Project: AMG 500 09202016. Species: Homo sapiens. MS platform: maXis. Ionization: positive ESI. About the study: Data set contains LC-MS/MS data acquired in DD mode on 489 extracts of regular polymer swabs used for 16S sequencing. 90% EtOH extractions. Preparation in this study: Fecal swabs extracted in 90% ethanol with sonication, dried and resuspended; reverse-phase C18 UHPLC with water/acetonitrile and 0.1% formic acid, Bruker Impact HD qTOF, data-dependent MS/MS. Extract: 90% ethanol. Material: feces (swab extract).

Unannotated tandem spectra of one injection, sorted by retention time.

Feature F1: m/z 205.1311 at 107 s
peak 205.1328 / 100
peak 178.1206 / 24
peak 196.1292 / 5
peak 167.0289 / 4
peak 180.0780 / 4
peak 157.0771 / 4
peak 183.0532 / 4
peak 178.9933 / 4
peak 151.0151 / 3
peak 123.9642 / 3

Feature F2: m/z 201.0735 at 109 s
peak 201.0737 / 100
peak 183.1482 / 15
peak 176.9661 / 9
peak 85.1015 / 8
peak 178.9682 / 7
peak 184.1669 / 6
peak 146.9615 / 6
peak 128.9520 / 5
peak 174.0847 / 5
peak 189.9556 / 5

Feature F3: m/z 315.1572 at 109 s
peak 315.1538 / 100
peak 133.0857 / 14
peak 166.0891 / 13
peak 207.0522 / 11
peak 188.1046 / 10
peak 313.2279 / 10
peak 105.0314 / 9
peak 279.2395 / 9
peak 225.0635 / 8
peak 285.1178 / 8

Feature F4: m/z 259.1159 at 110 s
peak 259.1156 / 100
peak 101.0593 / 13
peak 121.0996 / 11
peak 193.9673 / 10
peak 122.0432 / 9
peak 155.1237 / 9
peak 223.0701 / 9
peak 256.2968 / 8
peak 205.1909 / 8
peak 133.9317 / 8

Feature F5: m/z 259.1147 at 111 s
peak 259.1170 / 100
peak 241.1478 / 8
peak 196.0948 / 4
peak 249.8970 / 4
peak 204.0632 / 4
peak 223.0521 / 4
peak 119.0893 / 4
peak 129.0572 / 4
peak 213.1609 / 4
peak 109.1007 / 3

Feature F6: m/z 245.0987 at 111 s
peak 245.0999 / 100
peak 205.1331 / 15
peak 203.0354 / 10
peak 185.9401 / 8
peak 195.9899 / 7
peak 109.1001 / 7
peak 161.0713 / 7
peak 163.1489 / 7
peak 206.1405 / 6
peak 232.1505 / 6

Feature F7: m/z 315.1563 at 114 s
peak 315.1558 / 100
peak 133.0843 / 36
peak 89.0608 / 33
peak 177.1097 / 24
peak 166.0928 / 22
peak 149.0594 / 20
peak 144.0777 / 16
peak 161.0663 / 15
peak 87.0432 / 12
peak 227.1034 / 10

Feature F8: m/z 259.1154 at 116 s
peak 259.1155 / 100
peak 233.0730 / 14
peak 110.1088 / 8
peak 252.9504 / 7
peak 254.9572 / 7
peak 139.1084 / 7
peak 217.9659 / 7
peak 75.0447 / 7
peak 186.9814 / 6
peak 137.1329 / 6

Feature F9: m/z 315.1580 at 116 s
peak 315.1582 / 100
peak 133.0854 / 9
peak 181.0388 / 9
peak 177.1127 / 8
peak 313.1577 / 7
peak 210.1171 / 6
peak 174.0745 / 6
peak 149.0585 / 5
peak 313.2135 / 4
peak 233.0703 / 4

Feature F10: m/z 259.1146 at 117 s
peak 259.1156 / 100
peak 81.0720 / 8
peak 241.2156 / 4
peak 167.0206 / 4
peak 224.1529 / 4
peak 202.9973 / 4
peak 212.2098 / 4
peak 214.0698 / 3
peak 204.9835 / 3
peak 231.9898 / 3

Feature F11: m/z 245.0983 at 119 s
peak 245.0995 / 100
peak 207.1470 / 16
peak 205.1249 / 11
peak 169.0842 / 9
peak 114.0936 / 9
peak 143.1109 / 8
peak 159.9766 / 8
peak 164.9772 / 8
peak 201.0388 / 7
peak 107.0705 / 7

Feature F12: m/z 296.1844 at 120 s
peak 89.0590 / 100
peak 133.0864 / 90
peak 177.1131 / 37
peak 102.0668 / 20
peak 124.0811 / 19
peak 80.0523 / 16
peak 221.1354 / 8
peak 195.1245 / 6
peak 129.0576 / 6
peak 265.1699 / 6

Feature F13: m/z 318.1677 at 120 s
peak 318.1676 / 100
peak 89.0593 / 10
peak 225.0335 / 7
peak 316.1675 / 7
peak 111.0730 / 6
peak 119.0891 / 6
peak 156.1058 / 5
peak 255.2305 / 5
peak 221.1434 / 5
peak 205.0355 / 5

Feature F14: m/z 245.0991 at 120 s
peak 245.0980 / 100
peak 126.0623 / 10
peak 151.0760 / 10
peak 227.1817 / 9
peak 84.0867 / 8
peak 184.1755 / 7
peak 169.0033 / 7
peak 205.0187 / 7
peak 86.0958 / 7
peak 189.9769 / 6

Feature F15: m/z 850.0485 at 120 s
peak 808.0031 / 100
peak 809.0009 / 31
peak 850.0430 / 27
peak 245.9374 / 14
peak 543.9581 / 13
peak 246.9244 / 11
peak 675.9825 / 10
peak 243.9422 / 7
peak 583.9708 / 6
peak 810.0044 / 5

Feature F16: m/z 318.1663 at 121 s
peak 318.1669 / 100
peak 89.0604 / 7
peak 316.1599 / 6
peak 102.0695 / 6
peak 80.0546 / 6
peak 129.0546 / 6
peak 87.0429 / 5
peak 171.0670 / 4
peak 316.6651 / 4
peak 241.0359 / 3

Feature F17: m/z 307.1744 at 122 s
peak 227.1930 / 100
peak 89.0598 / 94
peak 133.0826 / 92
peak 305.1558 / 75
peak 166.0903 / 66
peak 177.1072 / 54
peak 181.1243 / 51
peak 144.0867 / 46
peak 225.0602 / 42
peak 153.0087 / 41

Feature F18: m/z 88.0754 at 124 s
peak 88.0764 / 100
peak 87.0436 / 33
peak 87.0040 / 20
peak 88.0459 / 13

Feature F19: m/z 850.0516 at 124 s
peak 808.0029 / 100
peak 809.0034 / 20
peak 675.9836 / 14
peak 850.0490 / 9
peak 245.9354 / 8
peak 243.9434 / 6
peak 563.9603 / 6
peak 212.9143 / 5
peak 232.9218 / 5
peak 357.9478 / 4

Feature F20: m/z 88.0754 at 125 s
peak 88.0759 / 100
peak 88.1115 / 23

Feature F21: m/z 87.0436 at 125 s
peak 84.0137 / 100
peak 87.0437 / 56

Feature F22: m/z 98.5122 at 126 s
peak 96.0094 / 100
peak 87.0045 / 63
peak 88.0273 / 27
peak 95.0102 / 16

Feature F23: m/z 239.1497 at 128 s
peak 89.0610 / 100
peak 239.1471 / 74
peak 195.1231 / 48
peak 223.1173 / 38
peak 133.0824 / 34
peak 163.0752 / 31
peak 97.0689 / 20
peak 187.0253 / 20
peak 226.9355 / 20
peak 177.0485 / 19

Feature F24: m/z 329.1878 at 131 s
peak 89.0607 / 100
peak 133.0870 / 77
peak 166.0939 / 56
peak 177.1140 / 54
peak 210.1196 / 37
peak 233.0745 / 28
peak 150.0182 / 28
peak 112.0889 / 26
peak 187.1438 / 26
peak 84.9610 / 25

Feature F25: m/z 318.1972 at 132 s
peak 89.0590 / 100
peak 133.0852 / 80
peak 177.1112 / 25
peak 124.0794 / 23
peak 102.0673 / 19
peak 80.0547 / 15
peak 171.0623 / 12
peak 155.0988 / 11
peak 111.0756 / 7
peak 221.1392 / 7

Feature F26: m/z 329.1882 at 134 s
peak 89.0590 / 100
peak 133.0848 / 55
peak 177.1116 / 34
peak 107.0709 / 19
peak 144.0757 / 18
peak 166.0908 / 15
peak 175.0948 / 15
peak 329.1889 / 15
peak 283.1764 / 13
peak 188.1012 / 13

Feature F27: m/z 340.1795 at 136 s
peak 340.1790 / 100
peak 89.0591 / 18
peak 133.0837 / 9
peak 177.1120 / 6
peak 102.0666 / 3
peak 144.0776 / 2
peak 175.0995 / 2
peak 283.1780 / 2
peak 134.0889 / 2
peak 338.1768 / 2

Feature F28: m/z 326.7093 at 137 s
peak 133.0855 / 100
peak 89.0587 / 95
peak 124.0822 / 47
peak 177.1120 / 31
peak 102.0669 / 21
peak 283.1805 / 20
peak 221.1365 / 19
peak 87.0448 / 18
peak 325.1284 / 16
peak 166.0891 / 15

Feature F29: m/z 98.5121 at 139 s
peak 96.0098 / 100
peak 98.5131 / 46
peak 96.5114 / 21
peak 87.1996 / 16
peak 90.5273 / 15
peak 90.9442 / 14
peak 92.8272 / 11

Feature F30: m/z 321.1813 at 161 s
peak 168.1027 / 100
peak 303.1684 / 70
peak 321.1832 / 58
peak 293.1840 / 57
peak 196.1001 / 52
peak 199.1310 / 52
peak 178.0869 / 50
peak 150.0933 / 47
peak 126.0906 / 40
peak 171.1356 / 31
